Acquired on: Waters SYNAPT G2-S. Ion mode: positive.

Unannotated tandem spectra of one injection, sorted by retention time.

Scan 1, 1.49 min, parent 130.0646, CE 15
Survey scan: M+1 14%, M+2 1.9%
101.079  3
103.053  8
111.238  3
130.064  100

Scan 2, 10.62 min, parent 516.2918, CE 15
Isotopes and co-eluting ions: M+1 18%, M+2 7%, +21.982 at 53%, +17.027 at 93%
105.069  17
108.011  9
117.071  11
126.021  13
126.028  7
133.101  9
145.100  16
146.102  11
157.102  17
159.119  8
171.114  10
185.130  8
199.149  7
208.058  9
208.064  8
209.130  29
211.149  12
227.142  8
227.175  15
229.163  8
231.233  8
241.184  6
243.177  6
319.237  14
319.695  10
320.243  7
320.943  6
336.030  12
337.247  64
338.253  31
381.187  8
384.763  6
462.262  100
463.270  35
464.265  8
502.249  7

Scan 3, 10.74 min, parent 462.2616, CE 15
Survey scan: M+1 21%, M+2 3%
55.970  13
68.057  20
126.021  88
131.044  14
154.110  15
157.098  19
157.118  13
179.088  16
185.092  21
187.145  18
199.147  23
208.055  13
208.061  19
209.129  22
212.122  18
227.142  24
227.178  21
227.977  14
235.146  30
237.160  19
284.275  13
296.218  17
300.785  15
306.777  16
320.243  15
337.251  18
353.212  23
362.109  14
372.181  14
412.263  17
414.996  27
427.250  14
436.328  16
446.229  33
460.043  16
462.264  100

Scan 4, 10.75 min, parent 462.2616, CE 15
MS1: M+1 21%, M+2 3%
95.082  23
105.069  36
117.069  26
126.021  48
131.085  23
139.008  43
142.076  46
143.084  27
149.093  29
161.134  85
173.131  37
183.115  54
185.130  29
192.094  21
195.117  29
209.134  54
212.148  20
213.163  30
225.158  21
227.133  21
227.145  69
239.174  53
241.191  26
243.170  24
250.875  51
263.183  21
264.177  21
278.198  21
287.961  65
319.242  79
320.237  21
337.242  21
337.258  36
443.216  29
446.443  21
462.262  100

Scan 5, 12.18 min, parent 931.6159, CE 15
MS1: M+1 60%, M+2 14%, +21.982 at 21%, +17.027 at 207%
158.079  1
209.131  3
213.162  1
227.143  1
319.235  4
319.241  5
320.241  2
337.248  22
338.252  6
412.280  100
413.284  22
414.288  4
430.290  46
431.294  12
432.301  1
448.301  13
449.303  3
466.312  13
467.313  3
931.615  17

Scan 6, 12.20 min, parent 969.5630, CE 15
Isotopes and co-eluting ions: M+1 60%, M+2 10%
486.250  1
504.259  100
504.482  1
504.767  1
505.260  16
505.274  7
506.263  7
507.269  2
534.760  1
661.502  2
676.056  1
736.894  3
736.911  6
737.411  2
737.425  2
798.551  1
859.359  1
871.717  1
957.702  1
963.055  1
969.560  32

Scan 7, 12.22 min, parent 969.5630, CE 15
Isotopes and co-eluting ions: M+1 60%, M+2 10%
459.794  1
504.263  100
505.265  28
506.268  3
563.537  1
736.919  3
737.409  2
737.909  4
737.925  1
883.276  1
969.561  39

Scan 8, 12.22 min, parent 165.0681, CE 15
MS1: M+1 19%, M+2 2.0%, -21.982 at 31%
115.052  4
126.045  9
127.053  4
128.060  6
151.050  4
152.063  4
153.069  34
154.079  12
163.056  9
165.067  100

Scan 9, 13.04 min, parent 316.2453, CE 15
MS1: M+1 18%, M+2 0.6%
76.876  45
104.939  42
106.995  58
109.144  100
118.019  53
144.102  42
149.152  68
154.977  45
190.942  61
200.917  50
206.824  61
214.183  61
249.295  71
255.320  55
261.055  61
278.266  37
284.160  37

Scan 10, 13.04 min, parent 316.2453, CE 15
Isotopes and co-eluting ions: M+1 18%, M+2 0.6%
85.028  38
156.147  100
180.826  65
204.977  38
230.888  40
257.170  60
283.957  55
286.785  35
290.985  48
300.757  38
304.823  38
316.243  65

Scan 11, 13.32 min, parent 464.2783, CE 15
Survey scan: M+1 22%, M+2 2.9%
57.070  39
95.086  55
107.085  54
126.020  54
131.083  36
139.110  55
145.100  36
159.116  81
161.133  70
171.120  39
192.040  46
197.128  34
201.160  35
208.058  39
211.147  41
222.829  31
225.158  37
229.130  40
243.206  42
244.160  71
249.158  32
251.818  49
264.061  34
295.259  40
305.026  39
307.002  57
322.261  39
322.327  36
339.264  100
350.793  32
383.208  34
399.019  32
429.517  37
442.531  36
457.890  44
464.275  79

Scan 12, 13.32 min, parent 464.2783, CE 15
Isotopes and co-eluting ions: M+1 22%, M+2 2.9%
81.070  48
105.071  100
107.086  46
117.067  42
119.086  99
124.077  51
126.024  39
136.060  43
145.102  85
159.116  38
160.116  30
161.135  30
163.114  55
169.097  56
169.105  37
175.143  47
177.124  42
185.130  30
192.044  34
199.140  34
201.161  85
208.060  84
212.145  29
213.162  71
221.116  43
251.180  36
264.062  39
297.259  30
321.258  93
339.263  34
340.271  32
347.053  49
356.159  38
416.922  29
443.302  32
464.279  86

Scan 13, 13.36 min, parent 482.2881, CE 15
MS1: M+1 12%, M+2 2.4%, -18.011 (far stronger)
81.068  26
93.073  31
95.084  21
105.068  34
126.018  77
126.022  72
131.087  39
133.100  61
157.098  21
162.133  25
173.133  27
177.121  26
191.180  21
201.161  61
215.176  51
216.181  20
239.178  21
243.173  35
250.087  28
261.118  22
288.116  24
288.124  26
290.146  23
301.961  22
322.256  26
338.914  25
339.267  49
354.168  22
382.204  22
392.722  29
414.240  21
429.928  25
464.273  60
464.282  61
465.285  100
470.575  26

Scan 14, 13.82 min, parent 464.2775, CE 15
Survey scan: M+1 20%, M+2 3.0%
57.069  25
91.052  37
93.070  86
95.085  42
95.089  33
129.977  24
131.082  23
131.087  35
133.099  53
154.138  28
159.114  23
159.119  25
161.130  25
175.109  36
175.148  31
177.123  31
182.013  26
201.160  36
215.180  50
216.178  25
226.172  25
228.175  26
234.083  31
243.165  32
268.211  31
272.957  31
290.118  27
311.273  36
312.047  29
319.157  49
339.272  23
369.698  24
404.239  56
406.029  39
460.930  26
464.282  100

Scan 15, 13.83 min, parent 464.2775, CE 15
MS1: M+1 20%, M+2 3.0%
105.068  19
118.079  17
126.020  32
126.024  21
133.093  14
143.084  14
159.116  30
175.145  17
189.165  29
192.039  13
199.148  29
208.061  22
215.177  26
215.182  22
216.178  18
219.092  24
231.169  12
248.824  26
262.086  11
265.195  13
294.223  15
302.139  18
321.251  32
322.253  18
325.827  14
327.219  12
339.263  17
340.268  26
342.093  19
362.888  17
382.217  21
412.214  17
416.919  12
443.716  21
455.419  26
464.278  100

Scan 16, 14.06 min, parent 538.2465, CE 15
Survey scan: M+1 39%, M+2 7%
80.027  7
129.152  7
194.043  9
196.126  7
207.998  8
223.990  10
255.092  6
277.863  9
285.175  7
288.314  7
290.828  6
308.076  6
324.234  6
327.727  20
338.157  10
361.076  9
368.363  8
371.450  8
384.377  11
400.455  6
403.190  10
433.651  7
437.251  9
443.884  15
455.914  12
502.221  56
503.220  8
503.231  22
504.223  8
507.847  9
520.244  19
521.243  25
522.245  13
523.232  6
527.570  7
538.246  100

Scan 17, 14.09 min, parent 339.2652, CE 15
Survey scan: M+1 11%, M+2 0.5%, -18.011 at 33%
77.094  17
85.070  40
113.036  20
113.075  21
116.953  22
118.993  35
129.069  41
134.145  20
135.984  21
139.967  21
148.141  24
152.838  100
152.898  21
155.929  20
157.173  21
162.057  25
184.121  20
189.095  19
196.122  21
203.203  21
228.843  41
229.156  29
232.260  23
240.898  23
242.014  38
258.317  24
259.245  25
260.314  25
265.212  19
273.896  31
273.961  22
276.805  23
290.992  18
319.282  21
320.877  23
335.274  23

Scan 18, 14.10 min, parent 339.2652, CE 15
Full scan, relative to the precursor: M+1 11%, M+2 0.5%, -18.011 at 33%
99.135  22
120.084  34
120.880  25
128.059  29
129.068  82
133.099  28
143.086  65
145.099  63
153.065  43
159.119  29
179.084  31
181.100  24
183.114  22
209.130  29
209.879  57
219.116  24
220.908  37
225.161  34
229.151  29
254.158  22
264.061  31
270.179  38
273.999  26
280.778  31
281.291  38
316.169  29
321.254  31
321.260  57
339.262  100

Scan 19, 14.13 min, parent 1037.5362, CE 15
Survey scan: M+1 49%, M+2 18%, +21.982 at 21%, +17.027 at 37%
213.771  8
258.967  9
292.068  8
380.874  8
413.239  8
467.197  8
502.223  38
503.232  8
520.242  13
521.244  8
522.277  16
535.246  9
538.237  15
538.253  39
539.253  18
645.353  8
733.237  8
880.053  8
927.716  8
955.923  10
958.658  12
965.499  59
966.497  44
967.511  15
983.930  10
991.546  8
999.583  39
999.601  11
1000.606  8
1001.526  13
1001.602  11
1015.002  8
1020.536  22
1021.592  14
1022.583  11
1037.537  100

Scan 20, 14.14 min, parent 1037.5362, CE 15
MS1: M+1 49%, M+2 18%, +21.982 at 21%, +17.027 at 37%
338.314  35
413.235  26
464.276  18
472.232  17
502.226  44
503.229  23
504.264  17
520.241  21
521.245  16
522.280  37
523.275  18
538.244  28
538.255  75
539.250  33
560.222  18
585.705  18
622.343  17
632.430  18
734.218  25
748.834  27
753.543  18
813.804  21
851.109  16
882.313  35
905.076  19
949.363  18
965.499  38
965.513  36
966.501  58
1001.508  21
1002.508  18
1020.519  23
1021.553  33
1021.576  43
1023.548  16
1037.532  100

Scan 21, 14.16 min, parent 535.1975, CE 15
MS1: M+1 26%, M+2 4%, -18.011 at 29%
58.051  20
111.869  21
144.877  22
150.199  22
154.194  19
160.960  19
168.032  18
178.125  24
204.167  16
266.228  19
279.714  24
294.907  20
298.991  18
307.161  24
319.977  16
355.044  24
380.923  45
393.905  34
396.268  20
405.668  22
412.392  22
429.009  18
460.342  25
473.188  23
494.852  35
495.192  26
498.125  19
502.223  100
503.226  30
517.189  50
518.862  25
519.460  29
520.229  19
520.240  75
521.241  23
535.200  84

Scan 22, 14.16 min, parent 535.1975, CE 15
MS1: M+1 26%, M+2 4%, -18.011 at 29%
84.074  7
198.123  9
236.968  9
244.211  7
279.231  9
296.197  6
300.997  6
302.026  13
304.298  6
304.809  10
318.354  17
341.869  8
348.790  10
351.145  8
355.049  8
357.057  8
368.137  11
375.775  6
382.952  9
393.063  14
399.026  6
413.240  22
417.690  10
462.890  11
498.146  8
502.161  10
502.227  100
512.049  8
516.184  14
517.181  9
519.201  6
520.228  10
520.242  37
520.402  7
521.244  16
535.197  44

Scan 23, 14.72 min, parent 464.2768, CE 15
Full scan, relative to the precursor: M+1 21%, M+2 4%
89.879  29
95.085  30
105.067  19
109.099  18
111.128  20
113.919  28
121.098  21
129.023  41
135.868  17
139.132  56
147.159  49
157.099  21
182.177  20
208.065  17
211.145  29
229.160  25
243.209  21
264.003  23
265.191  32
265.198  25
293.081  17
296.986  32
320.775  17
321.257  49
321.762  24
330.169  33
338.092  40
340.095  24
352.193  17
355.190  20
360.881  24
362.658  26
385.153  29
450.849  35
451.301  24
464.277  100

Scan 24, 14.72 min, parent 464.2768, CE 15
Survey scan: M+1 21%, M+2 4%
105.071  46
108.009  16
119.084  24
126.022  74
128.017  49
133.100  22
145.099  100
149.095  24
155.122  29
171.110  16
173.133  25
177.121  24
183.114  19
197.128  24
212.151  52
216.183  26
218.157  16
224.815  18
225.157  19
226.165  18
229.192  55
236.088  20
284.128  21
286.945  22
288.122  22
302.170  36
321.258  24
339.267  58
340.267  65
349.774  20
357.059  34
393.476  27
408.875  21
426.720  21
455.328  26
464.279  93

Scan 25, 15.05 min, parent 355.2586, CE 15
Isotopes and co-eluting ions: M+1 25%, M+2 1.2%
81.948  21
95.982  22
96.053  15
96.087  15
98.128  18
103.053  21
119.082  29
120.087  16
122.094  15
133.100  16
145.102  15
152.127  15
156.926  27
159.116  63
161.133  20
171.114  15
177.008  30
183.112  28
199.143  41
201.159  31
210.137  19
212.078  31
213.161  38
215.176  15
217.762  17
224.150  17
239.178  23
242.202  17
249.168  26
255.168  21
302.690  50
308.197  28
314.217  27
328.751  16
353.248  30
355.259  100

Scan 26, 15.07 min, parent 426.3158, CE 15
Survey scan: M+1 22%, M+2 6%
67.053  3
91.052  6
94.075  6
103.052  5
121.102  4
127.075  3
131.084  8
133.099  4
133.105  7
145.101  5
157.102  5
159.116  11
161.133  3
171.113  4
173.129  11
174.135  3
187.145  4
209.134  6
211.149  3
213.161  10
227.052  3
227.182  3
229.192  6
245.146  9
245.151  5
273.180  8
279.859  3
319.240  4
337.249  4
340.830  7
355.258  100
356.262  27
373.263  5
373.271  16
374.227  3
374.270  5

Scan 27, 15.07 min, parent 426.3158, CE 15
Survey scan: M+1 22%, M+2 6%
93.069  6
105.069  6
131.081  5
133.100  10
145.100  6
147.116  6
148.119  4
157.100  3
159.114  12
171.114  4
183.114  3
185.130  8
186.141  3
189.128  6
199.140  3
199.147  4
209.126  4
209.137  5
211.143  3
213.164  7
215.173  3
227.177  7
239.172  5
246.155  4
254.199  5
259.169  6
261.180  3
278.091  3
285.180  3
295.205  4
319.239  9
337.249  5
355.259  100
356.264  21
373.266  4
374.284  4

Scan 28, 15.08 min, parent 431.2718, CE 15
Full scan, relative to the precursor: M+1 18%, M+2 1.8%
54.974  3
74.021  3
106.025  2
119.020  2
133.826  8
214.061  3
215.273  2
224.784  3
228.046  2
259.031  3
261.015  4
261.303  3
262.971  2
282.043  3
282.185  3
308.936  3
332.965  4
338.810  4
351.862  3
359.739  5
365.144  2
373.434  3
377.907  3
391.130  3
391.193  4
393.200  4
393.212  5
397.307  3
404.767  6
409.024  7
413.302  4
414.152  3
415.888  3
416.867  4
428.982  3
431.272  100

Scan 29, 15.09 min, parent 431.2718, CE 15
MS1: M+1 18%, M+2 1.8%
110.046  4
148.054  2
180.785  3
209.131  3
236.045  4
245.099  4
259.121  4
290.840  2
298.155  7
299.108  4
299.316  6
310.195  2
311.009  2
327.189  2
331.767  5
334.130  2
346.046  2
361.945  4
378.225  6
393.203  6
394.213  3
399.217  2
417.277  2
427.030  3
431.273  100

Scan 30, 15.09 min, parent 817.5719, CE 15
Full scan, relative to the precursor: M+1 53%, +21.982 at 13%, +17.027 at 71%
121.100  1
145.099  1
159.113  1
171.057  1
201.160  1
209.127  1
241.193  1
245.152  3
255.210  3
273.178  1
274.189  1
319.241  3
320.243  1
337.250  4
338.252  1
355.259  100
356.263  23
357.261  1
357.269  1
373.269  23
374.271  8
404.257  1
548.133  1
799.565  2
800.567  1
817.568  1
817.583  3

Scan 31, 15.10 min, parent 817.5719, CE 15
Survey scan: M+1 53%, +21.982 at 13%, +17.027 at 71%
135.118  1
145.098  2
147.116  2
193.122  1
209.131  2
213.165  1
215.176  1
227.139  2
245.148  2
319.240  6
320.241  3
337.246  4
337.253  2
338.250  1
355.259  100
356.262  17
357.267  2
373.270  26
374.272  9
782.554  1
799.551  2
799.569  1
817.571  9

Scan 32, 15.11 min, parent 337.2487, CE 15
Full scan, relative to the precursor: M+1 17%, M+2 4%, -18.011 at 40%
54.081  36
81.072  34
92.048  43
107.085  57
128.061  37
128.072  43
131.084  27
141.001  79
141.071  27
169.102  27
179.079  57
183.116  37
188.784  28
194.105  48
196.252  28
196.928  46
207.064  46
207.117  35
209.128  100
212.151  32
225.272  27
226.169  60
227.143  30
235.142  47
239.152  28
253.187  45
253.869  29
259.103  39
267.209  26
276.793  28
298.368  35
298.704  36
319.236  47
319.246  80
320.239  34
337.246  58

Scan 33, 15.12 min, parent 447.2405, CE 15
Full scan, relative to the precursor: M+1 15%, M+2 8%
81.869  29
96.969  32
102.033  34
105.032  53
157.012  51
169.100  81
192.090  59
228.172  34
243.949  67
261.091  67
267.760  33
287.187  38
289.837  36
291.949  56
292.737  47
299.126  56
301.331  51
302.750  33
316.264  58
321.206  32
327.397  59
330.104  41
334.139  49
339.099  36
354.687  53
361.225  44
371.948  36
380.012  32
387.159  32
389.161  48
391.137  100
393.207  53
401.178  34
408.169  55
441.377  32
447.245  34

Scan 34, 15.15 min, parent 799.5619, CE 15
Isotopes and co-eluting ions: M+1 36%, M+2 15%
109.098  2
115.075  5
135.077  2
139.072  2
157.099  3
171.069  3
171.115  5
194.123  3
201.767  4
212.154  2
213.164  2
214.167  2
241.191  9
245.140  2
245.771  2
261.725  2
265.209  3
273.177  3
275.200  3
299.176  3
313.214  2
316.665  2
319.206  2
319.237  8
326.915  3
329.225  2
337.253  13
355.261  100
355.788  4
356.262  26
373.269  67
374.271  13
382.939  2
386.698  9
699.203  6
799.573  9

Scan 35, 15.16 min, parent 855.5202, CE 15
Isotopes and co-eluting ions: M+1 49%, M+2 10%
412.505  2
412.795  3
427.318  5
429.226  11
430.224  10
431.233  2
445.865  2
447.236  59
447.248  33
447.322  2
448.241  11
449.248  11
465.109  3
465.232  2
465.248  2
510.618  4
523.353  2
537.684  2
617.797  5
633.359  2
642.452  2
650.129  2
652.397  4
668.061  2
683.979  2
698.008  2
705.930  2
708.860  2
751.018  2
752.854  4
806.611  2
821.843  2
839.571  2
849.805  2
855.509  54
855.526  100

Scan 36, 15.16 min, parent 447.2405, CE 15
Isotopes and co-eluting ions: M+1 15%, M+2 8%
175.016  49
194.109  35
207.117  60
211.067  60
234.008  42
251.177  100
277.194  79
278.069  44
307.069  44
330.112  51
331.113  35
333.083  40
350.130  56
358.132  60
361.214  42
362.203  86
377.223  53
392.170  35
407.161  33
409.174  81
429.228  98
431.262  40
447.240  37

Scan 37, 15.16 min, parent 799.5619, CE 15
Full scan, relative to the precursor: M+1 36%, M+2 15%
105.069  5
157.099  5
203.176  10
213.157  7
223.149  9
227.142  6
242.795  9
243.175  5
245.155  22
259.203  6
261.179  10
275.199  3
284.025  6
319.239  11
337.254  5
355.253  41
355.261  100
356.260  23
356.273  5
356.763  3
368.074  3
373.268  63
374.277  14
375.277  6
486.425  8
622.804  6
703.042  4
735.281  5
758.016  7

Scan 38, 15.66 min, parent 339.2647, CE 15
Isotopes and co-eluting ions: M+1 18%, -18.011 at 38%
98.903  28
106.050  35
117.069  39
131.083  67
132.097  35
144.089  28
144.968  37
145.100  86
159.116  100
167.079  35
173.095  39
173.130  39
187.978  26
189.159  35
192.038  24
201.958  30
215.183  26
240.228  96
241.195  51
249.119  41
255.204  28
258.826  30
263.862  24
266.124  49
269.857  34
280.904  30
281.959  35
290.087  29
292.217  29
293.217  35
314.221  30
315.788  37
321.261  40
334.405  41
339.260  37
339.267  67

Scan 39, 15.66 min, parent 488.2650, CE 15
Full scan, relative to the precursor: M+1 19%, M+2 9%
118.899  27
136.040  14
136.058  18
136.122  21
187.063  14
220.986  31
232.126  14
253.128  33
263.172  21
283.082  16
310.293  14
314.006  18
327.180  37
335.413  14
345.146  25
356.263  16
359.201  27
369.124  16
378.126  25
388.829  25
390.206  18
404.219  14
407.459  18
408.245  21
408.252  36
413.000  25
423.211  14
426.266  23
428.799  17
430.259  37
443.742  14
452.241  50
452.755  46
453.245  65
457.255  14
488.262  100

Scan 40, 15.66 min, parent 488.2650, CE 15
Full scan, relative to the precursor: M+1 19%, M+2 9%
50.059  10
75.100  15
133.079  9
167.089  7
169.097  10
238.982  14
253.191  15
325.119  9
339.151  11
354.355  12
362.098  10
373.180  7
375.198  10
380.232  20
395.227  8
406.235  9
407.246  13
408.253  19
408.261  28
409.238  13
409.251  8
426.265  15
432.165  7
438.267  9
452.235  18
452.247  8
456.264  10
457.243  11
458.264  15
470.249  10
471.261  10
472.249  11
488.271  100
